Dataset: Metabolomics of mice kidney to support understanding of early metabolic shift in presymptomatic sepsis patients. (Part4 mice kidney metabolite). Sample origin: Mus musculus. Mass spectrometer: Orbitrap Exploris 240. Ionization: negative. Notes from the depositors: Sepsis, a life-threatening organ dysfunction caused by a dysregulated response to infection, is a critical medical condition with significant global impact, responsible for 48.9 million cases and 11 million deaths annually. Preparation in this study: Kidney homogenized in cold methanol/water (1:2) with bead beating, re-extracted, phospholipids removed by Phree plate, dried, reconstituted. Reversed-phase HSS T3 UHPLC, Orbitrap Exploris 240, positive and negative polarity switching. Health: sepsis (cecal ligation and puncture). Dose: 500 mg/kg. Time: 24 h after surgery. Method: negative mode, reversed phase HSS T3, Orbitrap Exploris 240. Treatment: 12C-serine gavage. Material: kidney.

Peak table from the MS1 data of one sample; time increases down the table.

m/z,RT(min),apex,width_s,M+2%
160.842,5.13,3.4e5,6,-
125.873,5.13,3.3e5,4,-
354.107,5.13,2.8e5,3,-
127.870,5.13,1.9e5,4,-
330.167,5.13,1.7e5,3,-
381.126,5.13,1.5e5,3,-
318.131,5.13,1.5e5,3,-
126.881,5.13,1.4e5,4,-
205.840,5.13,1.2e5,4,-
177.957,5.13,1.2e5,6,-
170.871,5.13,1.1e5,4,-
180.900,5.13,1.1e5,5,-
329.183,5.13,1.0e5,3,-
332.031,5.13,9.8e4,3,-
221.842,5.13,9.6e4,4,-
187.861,5.13,9.0e4,4,-
211.918,5.13,8.3e4,5,-
174.077,5.13,8.0e4,3,-
356.104,5.13,7.8e4,3,-
128.878,5.13,7.8e4,4,-
255.822,5.13,7.7e4,4,-
197.808,5.13,7.4e4,4,-
185.845,5.13,7.4e4,5,-
257.819,5.13,7.2e4,4,-
288.157,5.13,7.2e4,3,-
428.215,5.14,1.4e5,3,-
278.115,5.15,3.1e5,4,-
294.110,5.16,1.3e5,3,-
316.151,5.16,1.3e5,3,-
273.065,5.16,8.7e4,4,-
525.090,5.17,5.1e5,3,-
217.072,5.17,3.4e5,3,-
298.078,5.17,3.3e5,3,-
478.161,5.17,2.8e5,3,-
274.003,5.17,2.7e5,3,-
563.065,5.17,2.2e5,3,-
495.130,5.17,1.9e5,3,-
571.097,5.17,1.6e5,3,-
399.072,5.17,1.4e5,3,-
332.981,5.17,1.4e5,3,-
271.059,5.17,1.3e5,3,-
307.084,5.17,1.3e5,4,-
503.163,5.17,1.3e5,3,-
368.949,5.17,1.2e5,3,-
205.035,5.17,1.1e5,3,-
334.979,5.17,1.1e5,3,-
75.009,5.17,1.0e5,3,-
520.933,5.17,8.9e4,3,-
203.087,5.17,8.0e4,3,-
372.944,5.17,7.9e4,3,-
395.924,5.17,6.8e4,4,-
201.071,5.17,6.7e4,3,-
380.005,5.19,4.5e5,5,-
562.058,5.19,2.3e5,3,-
303.070,5.19,2.2e5,4,-
458.262,5.19,1.4e5,3,-
272.126,5.19,1.4e5,3,-
357.952,5.19,1.3e5,5,-
370.946,5.19,1.1e5,3,-
397.920,5.19,9.9e4,3,-
365.040,5.19,6.7e4,4,-
324.978,5.20,4.9e5,5,31
251.104,5.20,4.5e5,3,-
485.284,5.20,3.4e5,3,-
363.941,5.20,1.3e5,5,-
343.198,5.20,1.2e5,3,-
216.088,5.20,9.5e4,3,-
480.937,5.20,9.2e4,4,-
351.051,5.20,7.3e4,5,-
383.961,5.20,7.1e4,4,-
369.976,5.21,5.0e5,5,34
373.173,5.21,1.3e5,3,-
571.321,5.21,1.0e5,3,-
382.953,5.21,8.6e4,5,-
357.226,5.22,6.4e4,3,-
308.125,5.23,2.0e5,3,-
553.238,5.23,1.2e5,3,-
186.077,5.24,3.9e5,3,-
311.974,5.24,2.6e5,3,-
371.071,5.24,2.2e5,3,-
313.971,5.24,1.7e5,3,-
332.031,5.24,1.6e5,3,-
322.002,5.24,1.5e5,3,-
267.924,5.25,4.5e5,3,59
241.976,5.25,4.3e5,3,-
132.868,5.25,3.0e5,26,-
419.055,5.25,3.0e5,3,-
74.025,5.25,2.4e5,3,-
429.084,5.25,1.9e5,3,-
155.874,5.25,1.9e5,18,-
233.944,5.25,1.8e5,3,-
339.028,5.25,1.5e5,2,-
558.290,5.25,1.3e5,3,-
257.078,5.25,1.2e5,3,-
293.055,5.25,1.1e5,3,-
136.863,5.25,9.9e4,26,-
210.038,5.25,9.6e4,4,-
258.979,5.25,9.0e4,4,-
373.083,5.25,8.0e4,3,-
168.047,5.25,8.0e4,3,-
197.986,5.25,7.9e4,3,-
294.943,5.25,7.4e4,4,-
324.094,5.25,6.9e4,3,-
374.157,5.25,6.6e4,2,-
239.949,5.25,6.4e4,3,-
268.913,5.26,4.7e5,3,-
224.973,5.26,3.9e5,3,-
409.974,5.26,3.5e5,3,-
373.997,5.26,3.5e5,3,29
338.021,5.26,3.3e5,3,-
306.887,5.26,2.6e5,3,-
134.865,5.26,2.3e5,26,-
281.114,5.26,2.3e5,3,-
304.026,5.26,2.0e5,4,-
411.971,5.26,1.8e5,3,-
276.031,5.26,1.8e5,4,-
362.904,5.26,1.7e5,3,-
384.026,5.26,1.6e5,3,-
266.089,5.26,1.5e5,3,-
270.979,5.26,1.5e5,3,-
197.808,5.26,1.4e5,5,-
282.979,5.26,1.3e5,3,-
195.811,5.26,1.3e5,5,-
399.906,5.26,1.2e5,3,-
272.994,5.26,1.2e5,4,-
257.819,5.26,1.1e5,7,-
364.901,5.26,9.3e4,3,-
326.927,5.26,8.6e4,3,-
262.965,5.26,8.3e4,3,-
260.950,5.26,8.2e4,2,-
270.910,5.26,8.1e4,3,-
232.955,5.26,7.9e4,4,-
387.906,5.26,7.8e4,4,-
325.899,5.26,7.2e4,3,-
248.950,5.26,7.1e4,4,-
172.830,5.26,7.1e4,21,-
199.805,5.26,7.0e4,4,-
821.908,5.26,6.7e4,3,-
316.915,5.26,6.4e4,3,-
322.950,5.28,1.9e5,4,36
242.984,5.28,1.3e5,4,-
255.822,5.28,1.1e5,18,-
125.873,5.29,3.9e5,3,-
229.874,5.30,1.8e5,14,-
462.221,5.30,1.5e5,3,-
239.903,5.30,1.3e5,15,-
177.957,5.30,1.2e5,16,-
161.046,5.30,1.1e5,3,-
375.969,5.30,1.1e5,2,-
393.050,5.30,9.9e4,3,-
307.856,5.30,8.1e4,15,-
233.097,5.31,4.7e5,3,-
357.961,5.31,3.5e5,3,-
344.183,5.31,2.8e5,3,-
359.958,5.31,2.2e5,3,-
321.985,5.31,2.1e5,3,-
332.014,5.31,1.1e5,3,-
144.067,5.31,9.3e4,3,-
323.982,5.31,7.5e4,3,-
167.928,5.31,7.2e4,14,-
396.026,5.31,6.7e4,3,-
134.988,5.31,6.5e4,15,-
360.062,5.32,4.6e5,3,-
350.034,5.32,4.5e5,3,-
340.005,5.32,4.4e5,3,65
534.177,5.32,1.6e5,3,-
352.031,5.32,1.4e5,3,-
531.222,5.32,1.2e5,3,-
315.065,5.32,8.2e4,3,-
400.231,5.32,6.4e4,2,-
346.162,5.33,1.0e5,3,-
397.061,5.34,4.5e5,3,-
323.050,5.34,3.1e5,3,-
407.933,5.34,2.4e5,3,-
295.094,5.34,2.0e5,3,-
409.930,5.34,1.6e5,3,-
427.991,5.34,1.5e5,3,-
382.993,5.34,1.2e5,3,-
218.103,5.34,1.1e5,3,-
417.962,5.34,1.1e5,3,-
351.056,5.34,9.5e4,3,-
373.034,5.34,6.7e4,3,-
202.072,5.35,4.0e5,3,-
309.109,5.35,2.9e5,3,-
131.035,5.35,2.1e5,3,-
290.118,5.35,1.2e5,3,-
255.008,5.35,9.2e4,3,-
277.083,5.35,8.4e4,3,-
292.130,5.37,2.6e5,3,-
552.155,5.37,1.3e5,3,-
316.152,5.37,6.7e4,3,-
533.172,5.38,4.0e5,3,-
455.155,5.38,3.5e5,3,34
482.174,5.38,1.6e5,3,-
475.243,5.38,9.3e4,3,-
419.178,5.38,9.0e4,3,-
210.077,5.38,8.6e4,3,-
330.167,5.38,8.3e4,3,-
277.989,5.38,6.6e4,3,-
312.095,5.39,5.2e5,3,-
380.082,5.39,4.9e5,3,-
276.981,5.39,2.7e5,3,-
459.930,5.39,2.7e5,3,66
390.954,5.39,2.5e5,3,59
302.066,5.39,2.5e5,3,-
312.958,5.39,1.9e5,3,-
287.010,5.39,1.9e5,3,-
469.959,5.39,1.4e5,3,-
400.983,5.39,1.3e5,3,-
266.090,5.39,1.3e5,3,-
495.907,5.39,1.3e5,3,-
314.955,5.39,1.3e5,3,-
411.012,5.39,1.1e5,3,-
479.988,5.39,1.1e5,3,-
304.063,5.39,1.0e5,3,-
374.078,5.39,1.0e5,3,-
434.990,5.39,9.6e4,3,-
301.131,5.39,7.9e4,3,-
278.978,5.39,7.5e4,3,-
348.934,5.39,6.7e4,3,-
302.085,5.39,6.5e4,3,-
134.047,5.39,6.4e4,3,-
350.931,5.39,6.4e4,3,-
292.167,5.40,3.8e5,3,-
373.221,5.40,8.6e4,3,-
395.157,5.40,6.8e4,3,-
181.037,5.41,2.7e5,3,-
397.061,5.41,2.3e5,3,-
74.025,5.41,1.9e5,2,-
304.908,5.43,4.9e5,3,86
314.937,5.43,4.8e5,3,-
233.963,5.43,4.7e5,3,-
269.939,5.43,4.3e5,3,-
268.932,5.43,4.2e5,3,-
243.992,5.43,3.6e5,3,-
316.934,5.43,3.3e5,3,-
271.937,5.43,2.8e5,3,-
270.929,5.43,2.6e5,3,-
280.957,5.43,2.2e5,3,-
324.966,5.43,2.1e5,3,-
378.029,5.43,2.0e5,3,30
278.046,5.43,2.0e5,3,-
306.041,5.43,1.7e5,3,-
414.005,5.43,1.7e5,3,-
342.052,5.43,1.6e5,3,-
226.989,5.43,1.6e5,3,-
389.984,5.43,1.5e5,3,-
183.848,5.43,1.4e5,18,-
416.002,5.43,1.3e5,3,-
388.057,5.43,1.3e5,3,-
308.902,5.43,1.3e5,3,-
235.960,5.43,1.2e5,3,-
364.919,5.43,1.2e5,3,-
157.872,5.43,1.1e5,19,-
296.958,5.43,1.0e5,3,-
275.010,5.43,1.0e5,3,-
424.034,5.43,1.0e5,2,-
284.995,5.43,9.5e4,3,-
212.054,5.43,9.3e4,3,-
292.946,5.43,9.3e4,3,-
374.948,5.43,9.1e4,3,-
189.858,5.43,8.5e4,9,-
264.981,5.43,8.4e4,3,-
366.916,5.43,8.4e4,3,-
389.922,5.43,8.1e4,3,-
387.188,5.43,7.9e4,3,-
170.063,5.43,7.9e4,3,-
310.987,5.43,7.6e4,3,-
250.965,5.43,7.4e4,3,-
435.927,5.43,7.4e4,3,-
260.994,5.43,7.1e4,3,-
328.943,5.43,7.1e4,3,-
289.996,5.43,6.7e4,3,-
280.042,5.43,6.4e4,3,-
162.839,5.44,4.7e5,19,33
160.842,5.44,4.6e5,19,-
233.097,5.44,2.1e5,3,-
389.187,5.44,1.5e5,2,-
357.961,5.44,1.4e5,3,-
187.861,5.44,1.3e5,18,-
261.007,5.44,1.0e5,3,-
359.958,5.44,9.8e4,3,-
168.836,5.44,7.8e4,19,-
321.985,5.44,6.5e4,3,-
288.018,5.45,1.6e5,5,-
296.100,5.45,7.2e4,3,-
279.099,5.47,3.3e5,3,-
219.845,5.47,1.9e5,18,-
336.859,5.47,1.7e5,15,-
180.900,5.47,1.6e5,14,-
128.878,5.47,1.1e5,15,-
336.157,5.47,1.0e5,3,-
185.845,5.47,9.9e4,18,-
403.974,5.47,9.5e4,3,-
393.101,5.47,7.9e4,3,-
215.869,5.48,4.6e5,9,-
125.873,5.48,4.5e5,9,-
217.866,5.48,3.0e5,15,-
127.870,5.48,2.8e5,9,-
227.894,5.48,2.4e5,4,-
221.947,5.48,2.3e5,16,-
186.077,5.48,2.3e5,4,-
126.881,5.48,1.6e5,15,-
207.837,5.48,1.6e5,9,-
136.910,5.48,1.5e5,14,-
205.840,5.48,1.4e5,9,-
211.918,5.48,1.4e5,10,-
197.902,5.48,1.4e5,14,-
170.871,5.48,1.4e5,15,-
221.842,5.48,1.3e5,15,-
170.833,5.48,1.2e5,20,-
180.973,5.48,1.1e5,16,-
172.868,5.48,9.0e4,15,-
161.850,5.48,7.3e4,6,-
238.858,5.48,6.6e4,14,-
123.902,5.49,6.7e4,6,-
307.016,5.50,2.5e5,4,-
296.987,5.50,1.2e5,4,-
385.032,5.50,1.1e5,2,-
298.984,5.50,8.7e4,4,-
386.119,5.50,7.5e4,3,-
416.129,5.50,7.1e4,3,-
332.963,5.50,6.8e4,3,-
315.049,5.50,6.6e4,4,-
309.013,5.50,6.5e4,4,-
352.100,5.51,4.1e5,3,-
272.125,5.51,3.7e5,3,-
244.083,5.51,3.7e5,3,-
475.983,5.51,3.5e5,4,8
434.139,5.51,3.1e5,3,-
273.054,5.51,2.9e5,4,-
255.044,5.51,1.8e5,3,-
318.167,5.51,1.5e5,3,-
286.177,5.51,1.5e5,3,-
340.128,5.51,1.4e5,3,-
360.177,5.51,1.2e5,3,-
512.156,5.51,1.0e5,3,-
363.050,5.51,1.0e5,4,-
308.125,5.51,9.8e4,3,-
307.986,5.51,8.8e4,3,-
429.977,5.51,7.3e4,3,-
101.024,5.51,7.2e4,3,-
461.220,5.52,4.8e5,3,-
308.023,5.52,4.8e5,4,28
640.253,5.52,4.4e5,3,-
230.103,5.52,4.1e5,3,-
129.019,5.52,3.6e5,3,-
359.055,5.52,3.6e5,3,-
297.995,5.52,3.5e5,4,62
571.292,5.52,3.2e5,3,-
435.147,5.52,3.1e5,3,-
443.161,5.52,2.9e5,3,-
430.183,5.52,2.7e5,3,-
400.179,5.52,2.4e5,3,-
154.089,5.52,2.3e5,3,-
616.290,5.52,2.3e5,3,-
513.163,5.52,1.8e5,3,-
447.177,5.52,1.7e5,3,-
171.116,5.52,1.7e5,3,-
394.162,5.52,1.6e5,3,-
442.173,5.52,1.6e5,3,-
607.269,5.52,1.5e5,3,-
437.144,5.52,1.4e5,3,-
405.073,5.52,1.3e5,4,-
85.030,5.52,1.3e5,3,-
240.109,5.52,1.2e5,3,-
386.157,5.52,1.2e5,3,-
685.285,5.52,1.2e5,3,-
326.060,5.52,1.1e5,3,-
125.036,5.52,1.1e5,3,-
488.178,5.52,1.1e5,3,-
603.107,5.52,1.1e5,3,-
187.061,5.52,1.0e5,3,-
591.106,5.52,8.4e4,3,-
110.976,5.52,7.5e4,3,-
302.079,5.52,7.4e4,3,-
288.156,5.52,7.2e4,4,-
300.066,5.52,7.0e4,5,-
521.199,5.52,6.6e4,5,-
382.011,5.52,6.4e4,3,-
386.005,5.53,3.4e5,3,-
357.226,5.53,3.4e5,3,-
375.977,5.53,2.5e5,3,-
489.166,5.53,1.6e5,3,-
229.029,5.53,1.6e5,3,-
297.122,5.53,1.5e5,3,-
316.188,5.53,1.4e5,8,-
503.100,5.53,1.3e5,3,-
399.083,5.53,9.6e4,3,-
365.948,5.53,8.9e4,3,-
386.039,5.53,7.4e4,3,-
357.214,5.53,6.6e4,3,-
261.007,5.54,4.2e5,4,-
375.188,5.54,2.4e5,3,-
388.173,5.54,9.8e4,3,-
255.062,5.54,8.7e4,3,-
316.151,5.54,7.8e4,4,-
377.974,5.54,7.7e4,3,-
367.945,5.54,6.8e4,3,-
296.100,5.54,6.4e4,3,-
